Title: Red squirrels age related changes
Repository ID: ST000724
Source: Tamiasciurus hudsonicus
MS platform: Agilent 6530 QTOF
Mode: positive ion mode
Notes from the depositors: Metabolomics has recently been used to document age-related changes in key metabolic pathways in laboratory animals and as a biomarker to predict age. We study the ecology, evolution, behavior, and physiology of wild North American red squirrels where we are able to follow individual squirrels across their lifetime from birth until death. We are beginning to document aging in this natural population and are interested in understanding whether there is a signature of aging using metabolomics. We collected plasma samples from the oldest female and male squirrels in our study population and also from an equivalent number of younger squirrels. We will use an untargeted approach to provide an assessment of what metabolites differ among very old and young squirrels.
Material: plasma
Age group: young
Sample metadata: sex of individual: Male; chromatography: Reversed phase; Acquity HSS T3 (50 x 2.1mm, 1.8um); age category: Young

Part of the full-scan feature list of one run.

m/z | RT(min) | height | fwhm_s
471.377 | 21.54 | 3.9e3 | 4
427.288 | 21.54 | 3.9e3 | 2
339.195 | 21.56 | 1.4e4 | 3
561.379 | 21.56 | 1.2e4 | 7
772.449 | 21.56 | 3.2e3 | 7
325.237 | 21.56 | 3.2e3 | 7
299.203 | 21.56 | 3.2e3 | 3
385.343 | 21.56 | 2.9e3 | 5
293.210 | 21.57 | 1.1e4 | 4
313.234 | 21.58 | 5.6e3 | 4
349.235 | 21.59 | 1.4e4 | 4
447.273 | 21.59 | 1.0e4 | 9
375.251 | 21.59 | 8.9e3 | 4
347.221 | 21.59 | 8.7e3 | 6
593.402 | 21.59 | 1.1e4 | 4
571.421 | 21.59 | 4.2e3 | 4
417.264 | 21.59 | 3.1e3 | 12
255.223 | 21.60 | 3.5e3 | 4
577.407 | 21.61 | 1.4e4 | 4
448.278 | 21.61 | 3.1e3 | 8
305.175 | 21.62 | 5.1e3 | 3
407.275 | 21.62 | 3.0e3 | 3
301.217 | 21.63 | 8.4e3 | 7
405.263 | 21.63 | 4.3e3 | 5
595.389 | 21.63 | 4.1e3 | 3
431.272 | 21.63 | 3.9e3 | 5
158.999 | 21.63 | 3.2e3 | 16
557.440 | 21.63 | 3.2e3 | 4
397.201 | 21.64 | 3.4e3 | 7
315.159 | 21.64 | 1.2e4 | 4
253.632 | 21.64 | 8.8e3 | 4
440.316 | 21.66 | 5.7e3 | 4
496.309 | 21.66 | 5.3e3 | 4
261.149 | 21.66 | 4.0e3 | 4
503.335 | 21.67 | 9.1e3 | 4
289.179 | 21.67 | 5.8e3 | 4
443.247 | 21.67 | 4.1e3 | 2
499.294 | 21.67 | 3.3e3 | 4
341.211 | 21.69 | 7.1e3 | 4
126.982 | 21.69 | 3.8e3 | 33
255.232 | 21.69 | 3.5e3 | 4
455.280 | 21.69 | 1.7e4 | 7
325.215 | 21.69 | 5.7e3 | 3
399.238 | 21.70 | 1.0e4 | 4
440.407 | 21.70 | 6.6e3 | 2
433.289 | 21.70 | 3.7e3 | 6
327.248 | 21.70 | 3.5e3 | 5
199.170 | 21.70 | 2.9e3 | 3
313.239 | 21.71 | 1.7e4 | 4
278.640 | 21.71 | 1.4e4 | 4
309.235 | 21.71 | 7.4e3 | 3
337.232 | 21.71 | 6.6e3 | 4
330.265 | 21.71 | 6.6e3 | 4
434.755 | 21.71 | 4.6e3 | 3
369.162 | 21.71 | 4.5e3 | 3
663.418 | 21.71 | 4.2e3 | 3
327.252 | 21.71 | 4.0e3 | 4
669.432 | 21.71 | 3.9e3 | 3
367.159 | 21.71 | 3.2e3 | 4
366.154 | 21.71 | 2.8e3 | 3
351.190 | 21.72 | 1.5e4 | 4
237.187 | 21.72 | 7.1e3 | 4
293.213 | 21.72 | 6.0e3 | 10
367.228 | 21.72 | 2.9e3 | 3
874.522 | 21.72 | 2.9e3 | 3
757.522 | 21.73 | 4.8e3 | 3
369.270 | 21.73 | 3.5e3 | 5
445.295 | 21.74 | 9.2e3 | 4
489.320 | 21.74 | 4.3e3 | 9
513.321 | 21.74 | 4.9e3 | 4
387.286 | 21.74 | 4.6e3 | 4
476.280 | 21.75 | 1.6e4 | 3
239.165 | 21.75 | 1.6e4 | 3
389.304 | 21.75 | 1.2e4 | 3
371.293 | 21.75 | 9.0e3 | 4
261.147 | 21.75 | 8.7e3 | 3
477.289 | 21.75 | 5.2e3 | 4
425.235 | 21.75 | 5.1e3 | 3
498.263 | 21.75 | 3.8e3 | 4
516.310 | 21.76 | 5.8e3 | 8
186.981 | 21.76 | 4.5e3 | 25
457.297 | 21.76 | 3.8e3 | 9
167.013 | 21.76 | 2.9e3 | 29
431.279 | 21.77 | 1.8e4 | 5
494.325 | 21.77 | 1.1e4 | 7
403.247 | 21.77 | 6.3e3 | 6
140.994 | 21.77 | 4.9e3 | 22
363.251 | 21.77 | 4.0e3 | 5
515.336 | 21.77 | 2.8e3 | 4
323.222 | 21.78 | 1.1e4 | 3
391.280 | 21.78 | 2.8e3 | 4
184.985 | 21.79 | 1.0e4 | 24
304.248 | 21.79 | 7.6e3 | 4
280.234 | 21.79 | 5.7e3 | 3
145.955 | 21.79 | 5.0e3 | 25
363.255 | 21.79 | 3.0e3 | 4
427.290 | 21.79 | 2.9e3 | 6
111.117 | 21.79 | 1.5e4 | 3
577.407 | 21.79 | 9.1e3 | 5
287.223 | 21.79 | 7.9e3 | 4
